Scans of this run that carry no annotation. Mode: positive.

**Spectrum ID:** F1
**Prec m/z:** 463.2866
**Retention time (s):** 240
463.286 : 100
203.069 : 12
288.155 : 11
375.165 : 5
461.270 : 5
204.074 : 5
425.172 : 5
289.165 : 5
137.057 : 4

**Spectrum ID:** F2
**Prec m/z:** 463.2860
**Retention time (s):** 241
463.288 : 100
203.067 : 45
288.156 : 42
288.121 : 6
137.058 : 6
175.077 : 5
289.158 : 4
273.018 : 4
112.073 : 4
113.025 : 3

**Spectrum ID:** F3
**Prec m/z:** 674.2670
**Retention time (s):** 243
359.201 : 100
327.231 : 52
480.223 : 40
360.207 : 26
498.231 : 21
325.216 : 15
159.114 : 14
328.234 : 14
481.226 : 13
309.219 : 11

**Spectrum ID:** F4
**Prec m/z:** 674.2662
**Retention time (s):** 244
359.205 : 100
480.225 : 54
327.234 : 45
325.216 : 30
360.205 : 29
159.117 : 20
498.226 : 18
328.235 : 14
309.217 : 13
481.230 : 12

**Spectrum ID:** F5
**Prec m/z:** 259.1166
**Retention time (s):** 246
125.022 : 100
97.027 : 36
111.045 : 23
157.049 : 9
167.034 : 7
115.033 : 7
171.114 : 7
139.049 : 7
207.012 : 5

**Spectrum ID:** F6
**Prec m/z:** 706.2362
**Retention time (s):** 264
361.217 : 100
359.203 : 99
327.230 : 86
530.207 : 75
391.174 : 41
644.013 : 38
328.238 : 33
512.197 : 29
343.209 : 28
325.214 : 26

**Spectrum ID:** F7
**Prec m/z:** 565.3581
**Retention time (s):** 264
565.353 : 100
184.068 : 6
470.288 : 6
412.281 : 5
126.019 : 5
430.893 : 4

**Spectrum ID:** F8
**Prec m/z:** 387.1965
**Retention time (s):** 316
195.064 : 100
149.058 : 74
167.068 : 52
193.047 : 43
151.074 : 35
223.059 : 35
221.042 : 32
169.047 : 30
121.063 : 20
123.079 : 17

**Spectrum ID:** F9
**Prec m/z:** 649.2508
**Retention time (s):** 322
299.136 : 100
445.193 : 23
300.138 : 20
326.123 : 9
301.114 : 7
429.162 : 6
446.197 : 5
327.133 : 5
428.151 : 5
255.110 : 4

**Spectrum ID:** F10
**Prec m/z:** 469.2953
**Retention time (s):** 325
414.298 : 100
339.268 : 61
397.263 : 42
454.290 : 40
415.291 : 31
229.155 : 28
216.186 : 24
340.281 : 23
243.176 : 22
321.257 : 19

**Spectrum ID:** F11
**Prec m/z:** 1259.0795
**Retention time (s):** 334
416.213 : 100
248.123 : 39
417.217 : 18
440.214 : 17
120.079 : 15
147.075 : 15
270.144 : 14
136.074 : 13
398.201 : 13
169.095 : 9

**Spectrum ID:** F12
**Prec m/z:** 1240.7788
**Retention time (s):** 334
288.157 : 100
416.212 : 41
169.096 : 32
270.142 : 26
120.079 : 25
440.213 : 21
398.200 : 15
289.158 : 12
136.073 : 11
129.098 : 10

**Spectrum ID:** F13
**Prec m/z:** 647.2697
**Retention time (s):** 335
299.137 : 100
300.142 : 19
647.275 : 18
441.165 : 11
190.084 : 10
443.179 : 10
327.134 : 9
301.118 : 9
255.112 : 8
205.097 : 6

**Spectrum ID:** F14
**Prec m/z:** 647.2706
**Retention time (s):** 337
299.136 : 100
300.143 : 21
255.114 : 15
441.169 : 14
647.270 : 13
443.181 : 12
327.136 : 11
313.153 : 10
115.035 : 9
301.150 : 8

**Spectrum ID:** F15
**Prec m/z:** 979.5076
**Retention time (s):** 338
416.213 : 100
120.078 : 80
136.074 : 64
248.125 : 63
417.221 : 28
216.098 : 28
129.101 : 27
440.213 : 26
147.075 : 26
270.142 : 24

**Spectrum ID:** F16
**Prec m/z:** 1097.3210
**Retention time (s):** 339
416.213 : 100
120.078 : 39
136.073 : 34
248.124 : 33
440.214 : 27
129.100 : 26
398.205 : 19
169.094 : 17
270.140 : 16
283.145 : 15

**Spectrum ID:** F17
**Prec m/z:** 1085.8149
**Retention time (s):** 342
288.154 : 100
416.212 : 69
136.074 : 59
120.079 : 58
129.099 : 29
270.145 : 29
169.094 : 25
398.197 : 25
230.113 : 21
248.122 : 20

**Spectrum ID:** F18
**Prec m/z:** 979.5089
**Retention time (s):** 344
416.213 : 100
136.075 : 87
248.121 : 66
120.080 : 53
216.098 : 31
440.214 : 30
270.142 : 27
398.203 : 21
702.329 : 17
417.219 : 16

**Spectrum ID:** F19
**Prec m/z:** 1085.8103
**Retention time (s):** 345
288.153 : 100
136.074 : 85
416.213 : 80
120.079 : 62
248.122 : 44
440.212 : 40
169.096 : 27
230.111 : 22
129.101 : 20
270.148 : 20

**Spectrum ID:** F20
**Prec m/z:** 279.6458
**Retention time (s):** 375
184.072 : 100
124.998 : 42
216.977 : 34
190.961 : 33
181.023 : 26
240.099 : 24
136.929 : 19
198.966 : 16
104.104 : 15
154.938 : 15

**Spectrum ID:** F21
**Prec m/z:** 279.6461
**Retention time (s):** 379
184.072 : 100
104.105 : 46
216.976 : 36
190.962 : 32
112.990 : 30
136.928 : 29
198.965 : 28
172.951 : 24
162.946 : 22
124.998 : 19

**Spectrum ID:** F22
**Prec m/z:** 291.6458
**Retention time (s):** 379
184.072 : 100
216.976 : 59
104.103 : 51
180.956 : 44
198.966 : 41
228.977 : 29
162.946 : 27
190.960 : 27
136.930 : 26
112.990 : 24

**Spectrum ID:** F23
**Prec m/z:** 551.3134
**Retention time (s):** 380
104.105 : 100
184.071 : 64
343.192 : 29
502.331 : 25
473.195 : 21
240.097 : 17
479.181 : 16
526.328 : 15
497.198 : 15
337.203 : 15

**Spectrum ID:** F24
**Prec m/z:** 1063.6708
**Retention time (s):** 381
520.338 : 100
544.338 : 93
184.072 : 44
545.341 : 26
521.341 : 25
1063.672 : 22
104.105 : 20
502.328 : 5
542.320 : 5
546.344 : 5

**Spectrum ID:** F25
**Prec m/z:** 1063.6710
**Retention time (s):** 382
520.339 : 100
544.338 : 95
184.072 : 60
104.105 : 36
542.320 : 31
545.340 : 27
521.342 : 27
483.246 : 14
1063.671 : 12
543.324 : 11

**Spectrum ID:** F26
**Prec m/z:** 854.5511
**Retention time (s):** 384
542.318 : 100
483.247 : 89
104.106 : 58
543.325 : 30
484.251 : 17
543.283 : 6
507.238 : 5
146.978 : 5
105.107 : 5
184.078 : 5

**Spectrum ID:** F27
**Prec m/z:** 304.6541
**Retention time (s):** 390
184.072 : 100
216.978 : 43
124.999 : 39
104.102 : 29
228.975 : 26
112.991 : 24
172.952 : 22
162.946 : 21
198.966 : 19
190.963 : 15

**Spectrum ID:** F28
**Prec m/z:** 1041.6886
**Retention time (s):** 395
496.338 : 100
546.354 : 88
184.072 : 45
547.358 : 25
497.341 : 23
104.105 : 21
1041.685 : 16
478.327 : 5
548.361 : 5
528.343 : 4

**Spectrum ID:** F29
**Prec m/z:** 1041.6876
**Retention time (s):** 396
496.338 : 100
546.353 : 83
184.072 : 75
104.105 : 31
497.340 : 24
547.356 : 22
518.319 : 17
544.338 : 14
1041.689 : 12
459.248 : 7

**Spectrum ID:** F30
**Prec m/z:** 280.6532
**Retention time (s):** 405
184.071 : 100
104.106 : 42
190.961 : 31
216.976 : 30
124.998 : 23
162.945 : 22
172.950 : 22
198.966 : 21
180.954 : 17
130.999 : 16

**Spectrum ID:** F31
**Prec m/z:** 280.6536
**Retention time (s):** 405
184.072 : 100
216.976 : 63
104.104 : 47
190.962 : 41
172.950 : 33
136.928 : 31
198.966 : 29
149.017 : 27
124.997 : 26
131.000 : 25

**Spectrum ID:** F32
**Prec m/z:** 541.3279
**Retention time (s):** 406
485.261 : 100
104.105 : 60
339.288 : 28
184.072 : 26
146.980 : 26
504.342 : 10
475.209 : 7
216.977 : 6
339.218 : 6
486.266 : 6

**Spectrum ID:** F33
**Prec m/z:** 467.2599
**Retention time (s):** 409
467.259 : 100
465.242 : 10
311.313 : 3
184.072 : 3
411.192 : 3
292.299 : 2
393.195 : 2
196.068 : 2
292.273 : 2
175.153 : 2

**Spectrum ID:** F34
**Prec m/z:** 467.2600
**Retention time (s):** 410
467.260 : 100
465.250 : 16
292.301 : 15
411.197 : 6
184.070 : 4
310.314 : 4
393.190 : 4
293.301 : 3
167.076 : 3
340.125 : 3

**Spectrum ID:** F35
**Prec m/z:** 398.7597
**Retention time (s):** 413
337.206 : 100
319.193 : 36
163.016 : 20
338.216 : 17
331.213 : 14
184.073 : 12
216.978 : 9
332.221 : 8
115.957 : 6
313.202 : 6

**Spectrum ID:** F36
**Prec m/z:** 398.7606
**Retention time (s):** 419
337.202 : 100
319.193 : 57
184.071 : 41
163.013 : 26
180.956 : 23
338.205 : 18
264.264 : 15
313.201 : 14
320.196 : 14
341.196 : 10

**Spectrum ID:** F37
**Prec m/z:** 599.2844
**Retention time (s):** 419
313.152 : 100
184.074 : 80
341.301 : 52
104.105 : 13
314.157 : 13
143.109 : 8
140.064 : 8
124.995 : 7
155.010 : 7
181.025 : 6

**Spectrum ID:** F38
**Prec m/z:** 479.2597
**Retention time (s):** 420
479.262 : 100
341.303 : 65
184.073 : 11
310.313 : 9
341.232 : 7
267.268 : 7
240.100 : 6
332.132 : 5
337.203 : 5
423.196 : 5

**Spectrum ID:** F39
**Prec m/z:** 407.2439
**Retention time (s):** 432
184.072 : 100
264.267 : 27
163.016 : 16
335.168 : 15
189.002 : 15
334.166 : 10
184.984 : 9
333.155 : 9
258.001 : 9
185.072 : 9

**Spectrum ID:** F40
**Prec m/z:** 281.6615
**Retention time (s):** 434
184.073 : 100
216.979 : 49
104.104 : 47
190.963 : 32
131.000 : 31
172.953 : 26
180.956 : 25
112.988 : 22
192.959 : 18
162.944 : 18

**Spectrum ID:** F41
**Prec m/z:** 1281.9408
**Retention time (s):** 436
184.071 : 100
524.369 : 40
758.570 : 29
759.570 : 14
525.372 : 11
1281.928 : 8
104.105 : 5
185.075 : 5
760.580 : 5
506.358 : 2

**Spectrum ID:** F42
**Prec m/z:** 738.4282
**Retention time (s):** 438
184.071 : 100
147.046 : 45
191.070 : 14
239.091 : 12
185.074 : 12
235.095 : 9
189.092 : 9
133.084 : 9
145.070 : 7
240.099 : 6

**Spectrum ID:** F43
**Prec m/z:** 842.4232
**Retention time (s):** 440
299.059 : 100
300.064 : 25
184.071 : 21
281.049 : 18
301.061 : 13
133.085 : 9
147.047 : 9
177.114 : 6
282.047 : 6
146.977 : 5

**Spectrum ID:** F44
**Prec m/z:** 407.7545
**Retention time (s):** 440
184.072 : 100
163.013 : 21
181.025 : 15
264.271 : 14
124.999 : 10
265.267 : 9
86.094 : 9
185.011 : 9
187.000 : 7
335.168 : 7

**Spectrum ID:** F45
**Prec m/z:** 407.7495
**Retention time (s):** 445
184.071 : 100
264.264 : 30
163.013 : 19
124.997 : 17
262.246 : 11
189.008 : 10
334.170 : 9
265.270 : 8
181.026 : 7
257.995 : 6

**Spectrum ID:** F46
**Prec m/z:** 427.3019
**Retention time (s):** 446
427.303 : 100
337.196 : 24
343.192 : 19
163.013 : 13
184.073 : 12
216.977 : 11
125.000 : 9
338.196 : 7
419.239 : 7
179.036 : 6

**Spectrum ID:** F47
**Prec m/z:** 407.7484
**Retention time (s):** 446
184.072 : 100
163.013 : 30
264.269 : 27
124.997 : 25
174.988 : 18
185.075 : 10
185.013 : 10
167.037 : 9
313.275 : 9
334.155 : 9

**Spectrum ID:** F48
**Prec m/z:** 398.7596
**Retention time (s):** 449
337.204 : 100
319.194 : 42
184.071 : 24
163.014 : 24
338.207 : 17
264.267 : 14
320.201 : 13
331.212 : 9
355.210 : 9
321.214 : 8

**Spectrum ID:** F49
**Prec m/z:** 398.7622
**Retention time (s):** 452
337.202 : 100
184.071 : 36
163.014 : 33
319.191 : 31
338.202 : 14
313.208 : 9
181.029 : 7
262.249 : 7
264.265 : 6
123.012 : 6

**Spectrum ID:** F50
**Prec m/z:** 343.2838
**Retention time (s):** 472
184.072 : 100
264.268 : 32
124.997 : 18
337.205 : 12
192.998 : 10
86.093 : 8
98.981 : 7
174.982 : 6
153.125 : 6
319.198 : 6

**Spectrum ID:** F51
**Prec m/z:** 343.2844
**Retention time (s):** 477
184.071 : 100
264.266 : 45
124.997 : 13
185.077 : 9
265.272 : 5
166.060 : 5
98.984 : 4
136.092 : 3

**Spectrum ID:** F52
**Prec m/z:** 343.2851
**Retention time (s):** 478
184.072 : 100
264.264 : 47
265.269 : 17
124.999 : 15
256.257 : 4
240.228 : 4
109.099 : 4
86.095 : 4
185.077 : 4
178.991 : 3

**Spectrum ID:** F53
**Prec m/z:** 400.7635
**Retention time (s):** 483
184.072 : 100
337.203 : 12
124.999 : 11
264.268 : 8
185.078 : 7
258.005 : 7
319.191 : 5
163.016 : 5
256.004 : 5
273.993 : 4

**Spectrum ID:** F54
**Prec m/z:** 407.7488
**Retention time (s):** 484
184.072 : 100
264.266 : 30
125.001 : 20
163.013 : 15
189.005 : 15
185.011 : 12
262.250 : 10
199.027 : 9
181.024 : 8
185.073 : 7

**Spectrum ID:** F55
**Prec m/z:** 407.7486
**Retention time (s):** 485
184.072 : 100
264.267 : 44
189.003 : 24
163.014 : 12
124.998 : 12
140.984 : 12
185.009 : 12
265.275 : 11
185.070 : 10
334.167 : 8

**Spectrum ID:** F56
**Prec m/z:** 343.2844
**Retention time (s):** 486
184.071 : 100
264.268 : 54
124.997 : 20
265.271 : 18
185.081 : 5
98.984 : 5
83.066 : 3
82.066 : 3
93.069 : 2
150.960 : 2

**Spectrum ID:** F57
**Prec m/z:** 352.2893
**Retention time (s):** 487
184.072 : 100
264.267 : 64
124.998 : 17
265.270 : 10
185.077 : 7
86.096 : 4
98.984 : 4
236.232 : 2

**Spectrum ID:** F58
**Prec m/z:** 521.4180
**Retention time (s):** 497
184.071 : 100
167.067 : 22
251.125 : 17
195.063 : 15
223.057 : 12
149.060 : 8
264.269 : 8
252.137 : 7
168.074 : 7
185.073 : 7

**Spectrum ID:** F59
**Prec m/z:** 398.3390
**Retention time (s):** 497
184.071 : 100
264.268 : 26
124.996 : 19
337.199 : 18
338.207 : 11
163.010 : 10
86.086 : 8
264.242 : 7
335.195 : 7
339.223 : 7

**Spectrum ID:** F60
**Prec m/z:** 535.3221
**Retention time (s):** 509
535.323 : 100
184.071 : 11
279.154 : 10
479.260 : 10
104.104 : 6
480.269 : 6
209.071 : 3
344.181 : 2
182.096 : 2
423.192 : 2

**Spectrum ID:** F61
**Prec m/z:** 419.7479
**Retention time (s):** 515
184.072 : 100
163.013 : 32
124.998 : 22
167.001 : 18
140.986 : 18
177.019 : 15
157.015 : 14
181.023 : 12
217.012 : 11
211.022 : 10

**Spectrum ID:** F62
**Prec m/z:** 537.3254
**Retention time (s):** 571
309.104 : 100
365.169 : 94
282.277 : 85
253.041 : 84
310.103 : 25
499.269 : 13
254.043 : 12
366.171 : 11
283.282 : 10
281.293 : 10

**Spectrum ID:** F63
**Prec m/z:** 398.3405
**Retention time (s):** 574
184.072 : 100
264.268 : 19
124.998 : 13
98.986 : 7
185.068 : 6
265.273 : 5

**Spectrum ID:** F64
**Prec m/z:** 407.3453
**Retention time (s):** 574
184.072 : 100
264.267 : 40
265.269 : 16
185.078 : 8
124.996 : 5
86.096 : 5
262.256 : 4
186.079 : 3

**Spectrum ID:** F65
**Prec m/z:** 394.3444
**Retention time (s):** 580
394.346 : 100
184.069 : 51
134.093 : 25
264.268 : 15
149.022 : 9
150.024 : 7
323.254 : 7
107.086 : 7
324.260 : 6
190.039 : 5

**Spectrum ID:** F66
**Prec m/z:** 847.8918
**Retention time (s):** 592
184.072 : 100
147.046 : 33
847.893 : 33
191.068 : 21
185.074 : 15
177.113 : 14
146.981 : 11
569.303 : 11
225.049 : 9
299.069 : 9

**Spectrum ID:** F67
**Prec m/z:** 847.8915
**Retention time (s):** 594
184.072 : 100
847.895 : 30
147.049 : 21
133.082 : 12
780.550 : 11
299.057 : 8
721.464 : 8
281.051 : 7
195.054 : 7
221.143 : 7

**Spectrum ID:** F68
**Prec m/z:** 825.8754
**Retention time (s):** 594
184.071 : 100
147.045 : 32
825.885 : 21
177.113 : 9
133.086 : 9
191.071 : 9
185.076 : 8
507.277 : 8
148.050 : 7
167.056 : 7

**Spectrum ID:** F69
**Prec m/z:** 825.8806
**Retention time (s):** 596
184.073 : 100
825.875 : 36
147.044 : 26
145.065 : 14
225.041 : 12
189.090 : 11
191.072 : 9
103.018 : 8
481.260 : 7
175.095 : 7

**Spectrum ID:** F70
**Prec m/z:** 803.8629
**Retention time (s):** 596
184.071 : 100
146.978 : 17
621.485 : 11
147.044 : 9
623.497 : 8
185.073 : 6
803.853 : 6
622.487 : 5
189.091 : 5
133.084 : 4

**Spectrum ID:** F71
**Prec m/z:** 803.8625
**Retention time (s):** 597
184.071 : 100
146.979 : 17
623.494 : 11
185.075 : 10
803.854 : 8
747.500 : 8
147.046 : 7
745.471 : 7
621.480 : 6
133.084 : 5

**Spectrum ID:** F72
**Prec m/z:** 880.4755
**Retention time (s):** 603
305.980 : 100
880.477 : 39
306.978 : 21
184.070 : 18
303.981 : 15
307.988 : 11
146.979 : 9
177.110 : 6
289.984 : 5
147.044 : 5

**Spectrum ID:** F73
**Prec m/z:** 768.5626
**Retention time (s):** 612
184.072 : 100
627.534 : 41
341.302 : 28
628.531 : 19
625.515 : 14
203.177 : 12
626.525 : 11
629.532 : 10
342.292 : 9
117.072 : 9

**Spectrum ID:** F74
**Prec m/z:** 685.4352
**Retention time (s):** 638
685.442 : 100
497.245 : 1
683.425 : 1
440.204 : 1

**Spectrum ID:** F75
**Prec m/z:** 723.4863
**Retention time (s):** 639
685.434 : 100
495.267 : 61
551.329 : 60
607.391 : 48
552.332 : 32
608.391 : 24
663.457 : 22
686.442 : 19
496.270 : 16
664.459 : 12

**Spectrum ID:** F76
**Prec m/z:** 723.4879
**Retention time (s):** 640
685.434 : 100
495.265 : 70
551.326 : 65
607.390 : 53
608.395 : 22
686.436 : 21
663.452 : 21
552.329 : 19
496.267 : 14
439.201 : 13

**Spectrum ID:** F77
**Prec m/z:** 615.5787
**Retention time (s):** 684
615.579 : 100
571.473 : 2

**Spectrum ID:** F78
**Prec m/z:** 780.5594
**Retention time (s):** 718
146.980 : 100
597.484 : 53
721.478 : 29
780.555 : 28
184.072 : 24
575.502 : 22
598.495 : 21
576.508 : 11
722.475 : 10
577.500 : 8

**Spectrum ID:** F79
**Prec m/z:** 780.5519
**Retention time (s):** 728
146.980 : 100
597.485 : 72
780.551 : 58
721.477 : 52
575.503 : 35
598.488 : 30
722.481 : 25
184.072 : 24
576.506 : 14
599.494 : 8

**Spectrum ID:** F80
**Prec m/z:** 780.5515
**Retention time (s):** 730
146.980 : 100
184.072 : 75
597.485 : 71
780.551 : 56
721.477 : 52
575.503 : 32
598.488 : 29
722.480 : 23
576.505 : 13
599.497 : 9

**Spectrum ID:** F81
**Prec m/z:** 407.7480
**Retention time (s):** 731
184.072 : 100
163.014 : 92
189.005 : 51
124.998 : 44
174.989 : 31
335.165 : 29
185.010 : 28
181.025 : 25
170.993 : 21
191.001 : 19

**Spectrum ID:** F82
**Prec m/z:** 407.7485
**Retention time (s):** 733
163.014 : 100
184.072 : 86
124.998 : 52
335.166 : 48
189.004 : 43
174.989 : 29
181.025 : 24
333.150 : 20
191.001 : 20
86.095 : 19

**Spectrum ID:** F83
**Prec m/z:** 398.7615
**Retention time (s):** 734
337.204 : 100
319.193 : 37
163.014 : 20
338.207 : 18
184.072 : 13
124.998 : 12
331.215 : 11
313.205 : 8
339.220 : 8
355.215 : 6

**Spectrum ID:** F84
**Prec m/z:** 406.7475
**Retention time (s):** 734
335.165 : 100
184.072 : 70
163.013 : 66
333.151 : 49
124.999 : 42
336.167 : 25
181.024 : 22
189.005 : 21
331.136 : 19
255.067 : 14

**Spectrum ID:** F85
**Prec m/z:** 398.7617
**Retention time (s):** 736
337.203 : 100
319.194 : 42
163.013 : 19
338.208 : 16
331.215 : 13
115.959 : 10
124.998 : 10
184.072 : 9
313.205 : 9
320.195 : 7

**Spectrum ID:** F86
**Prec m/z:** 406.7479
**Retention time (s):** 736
335.166 : 100
163.014 : 59
333.149 : 51
184.071 : 44
124.999 : 33
336.167 : 20
331.136 : 18
351.159 : 17
181.024 : 15
255.068 : 13

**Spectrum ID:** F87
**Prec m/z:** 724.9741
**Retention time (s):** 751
701.959 : 100
703.956 : 38
711.956 : 20
683.947 : 19
702.969 : 16
582.021 : 12
681.953 : 12
685.949 : 10
602.015 : 9
713.948 : 9

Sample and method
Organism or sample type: Homo sapiens
MS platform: maXis
Study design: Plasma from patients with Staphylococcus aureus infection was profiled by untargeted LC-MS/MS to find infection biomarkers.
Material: plasma
Dataset: S aureus infection biomarkers
